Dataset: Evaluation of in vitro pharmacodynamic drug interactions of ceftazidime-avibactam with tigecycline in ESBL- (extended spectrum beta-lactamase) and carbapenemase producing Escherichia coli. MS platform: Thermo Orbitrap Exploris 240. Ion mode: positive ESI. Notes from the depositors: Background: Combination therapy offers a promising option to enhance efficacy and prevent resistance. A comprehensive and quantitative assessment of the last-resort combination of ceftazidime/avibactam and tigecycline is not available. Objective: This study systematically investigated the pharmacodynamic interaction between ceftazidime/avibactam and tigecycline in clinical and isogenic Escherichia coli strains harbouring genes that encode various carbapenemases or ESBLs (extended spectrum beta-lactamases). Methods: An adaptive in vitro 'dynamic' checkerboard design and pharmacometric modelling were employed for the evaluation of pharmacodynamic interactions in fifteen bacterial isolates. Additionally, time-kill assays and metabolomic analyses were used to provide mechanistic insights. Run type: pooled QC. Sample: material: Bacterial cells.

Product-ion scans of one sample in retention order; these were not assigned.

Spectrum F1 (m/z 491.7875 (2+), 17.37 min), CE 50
110.071 37
121.627 22
131.403 31
178.602 25
194.995 25
228.424 100
307.456 26
355.219 27
369.591 27
411.763 60

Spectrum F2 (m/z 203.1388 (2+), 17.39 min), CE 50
57.082 15
67.872 13
84.080 100
86.096 40
215.224 14
228.412 27

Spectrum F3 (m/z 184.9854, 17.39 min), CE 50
42.152 100
57.396 83
78.810 89
143.761 89

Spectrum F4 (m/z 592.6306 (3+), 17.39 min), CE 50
188.272 31
228.400 83
228.431 100
760.669 35
836.961 37

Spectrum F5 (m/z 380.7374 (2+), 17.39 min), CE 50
84.080 100
95.046 23
108.233 19
151.163 18
162.630 18
228.417 60
401.929 23
755.953 22

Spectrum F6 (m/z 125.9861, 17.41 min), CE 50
65.907 62
84.959 100
94.882 62

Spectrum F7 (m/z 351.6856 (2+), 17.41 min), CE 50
88.931 17
107.855 15
126.960 19
160.383 21
228.418 100
277.342 18
604.048 19

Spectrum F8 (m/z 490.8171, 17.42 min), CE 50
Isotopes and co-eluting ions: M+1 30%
52.752 11
115.368 13
162.587 12
228.396 26
228.428 100

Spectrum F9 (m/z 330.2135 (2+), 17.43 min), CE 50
70.065 37
73.122 11
84.081 100
86.096 12
129.102 19
130.086 11
170.759 11
228.404 53
228.436 23
385.217 16

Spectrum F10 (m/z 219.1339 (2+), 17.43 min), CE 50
55.309 7
56.049 6
60.044 7
72.081 7
74.060 10
84.081 100
94.884 7
98.372 6
136.076 13
228.430 10

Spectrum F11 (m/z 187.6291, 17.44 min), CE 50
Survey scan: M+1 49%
42.841 44
49.831 52
62.391 46
65.459 47
70.065 99
84.081 100
90.150 39
113.556 48
135.306 46
159.142 46

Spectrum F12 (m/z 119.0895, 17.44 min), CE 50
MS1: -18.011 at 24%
63.921 39
73.084 100
105.217 39
119.090 52

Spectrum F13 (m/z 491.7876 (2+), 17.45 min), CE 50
129.098 17
147.108 16
173.700 15
209.596 18
228.418 100
290.191 18

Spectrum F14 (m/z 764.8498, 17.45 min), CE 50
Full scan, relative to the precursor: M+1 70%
93.299 29
112.178 30
182.100 30
228.432 100
277.603 30

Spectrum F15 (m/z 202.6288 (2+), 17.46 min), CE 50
52.229 13
84.081 100
86.097 22
114.476 12
168.458 12
216.698 12
226.058 12
228.418 65
289.882 12
292.510 14

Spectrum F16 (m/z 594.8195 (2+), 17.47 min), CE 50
129.101 36
139.121 24
228.414 100
280.158 30
745.612 26

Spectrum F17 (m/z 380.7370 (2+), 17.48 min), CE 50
82.183 20
84.081 89
228.399 33
228.429 100
279.443 20

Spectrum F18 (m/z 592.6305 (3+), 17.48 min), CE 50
228.399 42
228.429 100
270.166 22
491.285 23

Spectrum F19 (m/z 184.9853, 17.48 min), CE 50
48.485 88
48.500 85
70.329 91
84.109 99
117.980 100
173.550 92

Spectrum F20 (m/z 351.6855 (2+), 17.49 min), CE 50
134.196 35
175.121 30
228.409 100
228.436 41
429.211 39
640.716 34
664.230 33

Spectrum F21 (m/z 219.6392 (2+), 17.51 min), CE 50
60.044 6
74.060 7
84.081 100
86.096 5
88.965 4
119.049 4
129.103 4
136.076 10
165.054 4
228.407 9

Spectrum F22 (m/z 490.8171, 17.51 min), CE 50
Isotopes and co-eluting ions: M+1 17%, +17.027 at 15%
118.036 78
151.907 84
267.126 77
347.887 100

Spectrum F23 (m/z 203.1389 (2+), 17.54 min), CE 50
50.000 29
51.356 34
56.586 31
60.375 29
62.556 32
66.817 29
84.081 100
86.097 91
228.403 29
228.425 40

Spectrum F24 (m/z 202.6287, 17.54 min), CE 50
59.086 41
64.890 39
84.081 100
86.096 61
94.908 36
141.905 36

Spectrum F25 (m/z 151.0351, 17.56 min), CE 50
45.712 93
48.491 100
56.037 89
58.304 97
67.083 88
74.405 95
148.038 91

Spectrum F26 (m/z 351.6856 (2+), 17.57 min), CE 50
86.060 54
88.428 48
105.950 43
228.416 100
274.853 42
422.641 43

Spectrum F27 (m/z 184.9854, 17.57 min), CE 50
43.680 88
52.705 85
53.728 89
88.763 100
93.813 97
99.663 84

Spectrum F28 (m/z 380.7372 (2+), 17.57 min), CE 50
84.081 44
101.064 13
129.102 17
228.418 100
405.831 14

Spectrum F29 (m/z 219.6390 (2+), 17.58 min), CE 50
56.049 6
67.055 4
74.060 7
84.081 100
86.097 4
123.044 4
129.102 8
136.076 12
228.417 12
303.055 3

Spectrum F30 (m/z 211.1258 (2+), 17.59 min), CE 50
70.065 14
72.081 12
84.081 100
98.060 19
111.056 9
134.954 8
140.022 8
228.412 26
228.438 12
241.737 8

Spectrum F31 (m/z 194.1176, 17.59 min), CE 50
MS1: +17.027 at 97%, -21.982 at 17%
58.065 51
107.049 58
135.044 100
181.221 27

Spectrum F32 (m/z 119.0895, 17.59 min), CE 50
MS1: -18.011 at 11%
41.940 51
67.108 48
73.084 100
90.648 47

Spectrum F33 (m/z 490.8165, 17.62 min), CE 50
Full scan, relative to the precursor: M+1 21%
118.705 22
228.410 100
234.553 21

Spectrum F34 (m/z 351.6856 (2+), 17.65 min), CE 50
103.952 14
137.299 14
228.412 100
258.919 17
288.108 14
318.259 14
323.043 17
463.507 16
485.005 15

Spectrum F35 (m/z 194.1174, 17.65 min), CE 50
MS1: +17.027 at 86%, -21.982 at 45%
59.757 84
70.065 100
133.156 84

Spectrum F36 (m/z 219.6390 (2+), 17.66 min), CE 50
55.729 4
56.049 8
60.044 6
64.307 5
74.060 6
84.081 100
86.096 5
129.102 5
136.075 10
228.423 11

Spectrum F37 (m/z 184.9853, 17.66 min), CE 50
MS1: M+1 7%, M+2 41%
42.172 92
78.876 83
84.190 87
93.843 100
107.336 74
107.495 81
117.980 99

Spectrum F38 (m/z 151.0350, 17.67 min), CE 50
79.054 100
83.898 96

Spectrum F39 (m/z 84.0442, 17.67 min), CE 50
56.049 100
84.044 67

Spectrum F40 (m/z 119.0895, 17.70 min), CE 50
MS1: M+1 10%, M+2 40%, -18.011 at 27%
44.034 78
73.084 100
91.468 65

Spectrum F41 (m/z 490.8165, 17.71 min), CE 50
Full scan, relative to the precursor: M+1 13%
332.813 100
378.297 82
483.304 82
486.741 87

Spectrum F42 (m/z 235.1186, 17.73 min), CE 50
70.065 49
82.053 44
93.045 36
110.071 100
215.191 31
235.122 74

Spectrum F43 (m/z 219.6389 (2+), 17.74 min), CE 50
74.060 13
84.081 100
125.602 8
129.103 14
136.076 15
178.817 8
193.461 8
201.617 9
228.426 25
390.961 8

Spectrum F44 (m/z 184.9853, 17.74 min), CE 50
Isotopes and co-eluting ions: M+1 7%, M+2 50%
47.784 100
94.023 97

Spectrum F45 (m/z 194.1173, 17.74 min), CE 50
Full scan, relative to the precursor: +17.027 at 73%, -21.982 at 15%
58.065 47
60.975 42
94.005 49
105.146 51
107.049 59
135.044 100
165.156 40
192.052 44

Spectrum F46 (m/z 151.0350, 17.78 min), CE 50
46.207 76
50.595 88
54.107 88
106.337 87
110.009 100
139.022 75

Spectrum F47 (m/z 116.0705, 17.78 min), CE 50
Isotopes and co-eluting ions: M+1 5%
70.065 100
116.071 22

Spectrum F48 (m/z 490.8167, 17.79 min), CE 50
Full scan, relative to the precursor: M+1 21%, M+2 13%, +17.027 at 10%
57.522 52
62.441 49
95.367 58
97.863 44
228.406 100

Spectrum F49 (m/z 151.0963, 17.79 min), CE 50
74.857 95
132.949 100

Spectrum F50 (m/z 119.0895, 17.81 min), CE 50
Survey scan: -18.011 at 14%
44.911 70
51.145 74
52.190 69
73.084 100
95.177 85
115.298 69

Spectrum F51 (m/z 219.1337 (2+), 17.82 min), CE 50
57.315 14
60.044 17
84.081 89
86.096 18
95.427 14
109.271 14
161.658 17
171.381 15
176.690 16
228.417 100

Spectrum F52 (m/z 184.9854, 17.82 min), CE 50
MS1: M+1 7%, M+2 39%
44.332 93
49.227 88
49.230 100
56.370 88
59.986 83
83.742 79
114.329 100
116.972 94
154.768 84
163.399 88

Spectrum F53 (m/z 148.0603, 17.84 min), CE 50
43.629 31
45.837 31
63.053 27
64.499 29
84.044 100
85.084 53

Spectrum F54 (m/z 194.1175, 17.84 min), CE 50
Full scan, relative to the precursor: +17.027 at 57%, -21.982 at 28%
53.928 39
58.065 48
79.086 32
107.050 39
135.044 100
194.117 71

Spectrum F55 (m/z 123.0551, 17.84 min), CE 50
54.031 17
57.053 55
58.037 22
105.074 29
123.055 100

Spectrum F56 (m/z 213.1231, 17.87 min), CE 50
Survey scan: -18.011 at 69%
104.005 100

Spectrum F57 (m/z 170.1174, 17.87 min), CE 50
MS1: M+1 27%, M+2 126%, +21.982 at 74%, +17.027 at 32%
40.502 100
47.485 95
53.053 89
60.279 97
97.884 88
131.353 100

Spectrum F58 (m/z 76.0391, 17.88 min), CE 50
50.819 96
76.039 100

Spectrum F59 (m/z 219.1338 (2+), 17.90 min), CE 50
60.044 53
72.081 46
74.060 82
77.849 26
82.473 28
84.081 70
86.096 42
129.391 26
228.399 52
228.429 100

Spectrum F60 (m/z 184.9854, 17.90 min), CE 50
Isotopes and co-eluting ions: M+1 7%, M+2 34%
54.727 76
59.197 66
60.773 84
80.582 62
117.980 100

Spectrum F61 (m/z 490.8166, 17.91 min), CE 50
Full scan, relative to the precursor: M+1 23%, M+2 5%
77.922 41
221.587 46
228.402 98
228.432 100

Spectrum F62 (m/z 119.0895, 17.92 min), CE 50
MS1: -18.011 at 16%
56.857 53
57.849 57
73.084 100
81.180 57
84.762 63

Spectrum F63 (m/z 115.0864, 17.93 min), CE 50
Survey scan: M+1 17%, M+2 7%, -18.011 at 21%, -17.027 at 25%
70.065 100
85.264 5
108.147 5
115.086 10

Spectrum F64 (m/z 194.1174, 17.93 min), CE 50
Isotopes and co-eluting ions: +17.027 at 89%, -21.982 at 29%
107.049 42
135.044 100
158.041 40
194.117 78

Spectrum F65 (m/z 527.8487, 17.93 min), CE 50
98.496 38
122.752 37
135.695 37
215.943 34
228.401 65
228.431 100
363.283 38
481.048 40

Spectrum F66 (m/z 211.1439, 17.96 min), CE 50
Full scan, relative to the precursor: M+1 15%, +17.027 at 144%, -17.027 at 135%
56.912 51
70.065 100
82.878 62
84.044 79
84.081 83
85.935 49
89.052 45
98.060 95
211.142 53

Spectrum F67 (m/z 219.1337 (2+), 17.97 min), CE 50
52.036 21
60.044 46
72.081 38
74.060 44
84.081 27
86.097 23
159.289 18
228.417 100
365.203 17

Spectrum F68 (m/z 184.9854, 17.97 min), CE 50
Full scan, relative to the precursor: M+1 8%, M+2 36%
67.205 74
83.442 79
91.887 78
93.939 73
120.823 77
125.891 100

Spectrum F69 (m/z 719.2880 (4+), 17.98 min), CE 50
228.418 100
345.237 5
1061.977 6
1488.652 5
1688.912 5

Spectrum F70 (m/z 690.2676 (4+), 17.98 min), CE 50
228.418 100
377.651 29
596.061 32
642.332 27
1446.147 29
2316.610 32

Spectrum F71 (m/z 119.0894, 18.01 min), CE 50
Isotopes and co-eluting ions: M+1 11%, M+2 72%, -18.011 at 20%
45.498 52
46.498 50
47.841 63
49.752 55
54.844 54
66.968 53
70.819 55
72.081 77
73.084 100
86.595 68

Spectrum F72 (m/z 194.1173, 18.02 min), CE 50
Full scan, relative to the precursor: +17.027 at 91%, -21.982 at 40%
45.405 45
73.136 40
135.044 100

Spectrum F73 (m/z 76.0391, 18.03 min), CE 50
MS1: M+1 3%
58.065 45
76.039 100

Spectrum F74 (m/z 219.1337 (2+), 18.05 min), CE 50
60.044 74
68.737 30
72.081 37
74.060 96
86.097 69
228.400 61
228.431 100
257.814 32
335.426 29
373.454 31

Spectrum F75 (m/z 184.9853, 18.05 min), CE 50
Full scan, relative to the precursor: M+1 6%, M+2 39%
48.101 86
49.554 88
56.262 79
82.641 96
121.795 100

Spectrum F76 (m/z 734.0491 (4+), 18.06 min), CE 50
228.422 100
253.870 33

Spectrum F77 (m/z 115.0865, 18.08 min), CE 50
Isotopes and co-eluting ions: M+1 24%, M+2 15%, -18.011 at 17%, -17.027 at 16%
70.065 100
85.103 6
111.842 6
115.087 7

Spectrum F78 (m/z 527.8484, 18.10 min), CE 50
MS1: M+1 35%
91.526 27
139.701 26
201.927 27
228.410 100
340.601 24
351.373 29

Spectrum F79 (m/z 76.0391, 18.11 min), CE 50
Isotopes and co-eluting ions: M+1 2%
59.842 33
76.039 100

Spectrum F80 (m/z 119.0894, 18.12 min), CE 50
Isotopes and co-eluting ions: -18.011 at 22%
70.056 92
71.782 100
80.950 93

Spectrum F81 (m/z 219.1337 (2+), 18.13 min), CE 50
60.044 71
72.081 34
74.060 67
84.427 27
86.097 54
86.267 39
228.402 66
228.433 100

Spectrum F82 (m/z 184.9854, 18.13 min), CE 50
66.306 94
66.317 81
69.973 77
71.897 79
117.979 100

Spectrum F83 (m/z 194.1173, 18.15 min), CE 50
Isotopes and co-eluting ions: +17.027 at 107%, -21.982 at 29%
45.388 47
50.385 57
56.281 52
135.045 100
161.476 56
177.274 50

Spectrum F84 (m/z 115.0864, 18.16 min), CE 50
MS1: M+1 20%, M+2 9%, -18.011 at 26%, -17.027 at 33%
44.279 5
70.065 100
73.619 6
115.087 9

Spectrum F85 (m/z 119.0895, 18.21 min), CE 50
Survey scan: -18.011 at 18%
41.708 45
63.349 53
64.726 45
72.870 47
73.084 100
74.474 51
102.645 46
111.919 47

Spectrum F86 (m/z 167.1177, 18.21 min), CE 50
54.876 12
82.335 12
84.617 11
109.154 11
120.081 24
121.084 100
139.124 11

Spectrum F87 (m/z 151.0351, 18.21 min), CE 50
56.900 87
61.010 98
66.999 100
142.153 81

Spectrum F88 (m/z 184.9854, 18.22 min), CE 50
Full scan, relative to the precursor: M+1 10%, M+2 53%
43.407 78
48.552 91
65.643 84
125.320 85
168.549 100

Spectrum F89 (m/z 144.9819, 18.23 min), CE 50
50.478 34
60.701 32
62.929 84
68.721 33
99.637 35
101.122 31
121.966 100

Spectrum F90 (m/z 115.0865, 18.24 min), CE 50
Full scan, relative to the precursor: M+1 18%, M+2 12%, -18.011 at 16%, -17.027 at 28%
40.435 5
42.818 5
46.872 6
47.127 6
66.600 5
70.065 100
73.497 5

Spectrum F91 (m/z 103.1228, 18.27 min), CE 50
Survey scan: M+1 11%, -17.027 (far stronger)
86.096 100

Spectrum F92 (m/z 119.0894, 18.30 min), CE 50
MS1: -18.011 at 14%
52.088 95
73.084 100

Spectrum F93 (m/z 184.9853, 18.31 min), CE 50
46.202 96
53.682 92
86.096 97
91.656 89
135.613 100

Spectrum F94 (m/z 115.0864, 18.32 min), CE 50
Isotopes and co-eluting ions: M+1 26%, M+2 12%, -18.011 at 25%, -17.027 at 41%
41.645 5
50.113 7
70.065 100
72.045 7
77.622 6
102.620 6
115.086 7

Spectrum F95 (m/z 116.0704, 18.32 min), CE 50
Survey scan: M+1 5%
70.065 100
116.070 23

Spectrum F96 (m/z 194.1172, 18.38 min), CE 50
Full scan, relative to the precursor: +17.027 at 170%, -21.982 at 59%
44.423 63
46.429 62
68.795 59
75.584 70
85.793 60
87.803 60
94.616 62
126.246 59
135.044 100
194.117 64

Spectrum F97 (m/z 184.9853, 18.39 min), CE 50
45.797 67
54.313 66
61.549 83
102.087 67
117.980 100
134.153 77

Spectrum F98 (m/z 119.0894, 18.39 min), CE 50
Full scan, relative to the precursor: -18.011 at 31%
57.594 69
66.984 67
73.084 100

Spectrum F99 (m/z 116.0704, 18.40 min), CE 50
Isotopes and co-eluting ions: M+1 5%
70.065 100
116.070 22

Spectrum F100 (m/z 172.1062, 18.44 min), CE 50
41.618 89
45.186 86
52.985 89
62.606 91
75.900 84
98.569 99
126.101 100
147.561 96
